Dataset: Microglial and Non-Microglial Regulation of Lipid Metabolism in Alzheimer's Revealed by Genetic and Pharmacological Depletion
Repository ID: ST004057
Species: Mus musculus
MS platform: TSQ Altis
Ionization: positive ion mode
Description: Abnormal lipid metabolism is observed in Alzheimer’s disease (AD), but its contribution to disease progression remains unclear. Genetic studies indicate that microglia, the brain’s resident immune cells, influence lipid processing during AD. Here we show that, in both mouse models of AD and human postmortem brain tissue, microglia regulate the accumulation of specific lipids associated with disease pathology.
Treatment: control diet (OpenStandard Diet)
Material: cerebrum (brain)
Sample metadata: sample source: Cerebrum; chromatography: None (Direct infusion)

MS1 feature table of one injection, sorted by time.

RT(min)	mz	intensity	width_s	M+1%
0.12	975.2	1.5e5	7	-
0.20	874.1	1.2e5	9	-
0.22	845.1	1.4e5	6	-
0.22	544.7	1.4e5	7	-
0.22	636.8	1.3e5	11	-
0.23	960.5	1.3e5	12	-
0.27	951.0	1.4e5	9	-
0.37	637.7	1.5e5	7	-
0.40	511.7	1.2e5	10	-
0.52	542.2	1.5e5	45	-
0.57	542.5	1.4e5	8	-
0.58	528.7	1.2e5	10	-
0.67	619.9	1.1e5	13	-
0.67	522.7	1.0e5	11	-
0.75	827.0	1.5e5	10	-
0.77	638.9	1.5e5	8	-
0.78	635.2	1.5e5	12	-
0.80	636.2	1.2e5	10	-
0.82	542.7	1.5e5	8	-
0.83	565.7	1.5e5	8	-
0.83	655.0	1.4e5	8	-
0.83	642.9	1.4e5	15	-
0.83	666.0	1.4e5	258	-
0.85	608.5	1.4e5	10	-
0.87	569.0	1.4e5	6	-
0.90	610.4	1.5e5	288	-
0.95	907.4	1.4e5	249	-
0.97	705.8	1.3e5	246	-
5.02	677.9	1.5e5	249	-
5.02	953.2	1.1e5	245	-
5.04	662.9	1.4e5	249	-
5.04	608.7	1.3e5	262	-
5.09	624.8	1.5e5	10	-
5.09	664.5	1.4e5	266	-
5.13	881.1	1.5e5	13	-
5.13	950.2	1.3e5	5	-
5.14	642.2	1.5e5	6	-
5.18	664.3	1.3e5	6	-
5.26	608.0	1.2e5	10	-
5.30	634.8	1.2e5	5	-
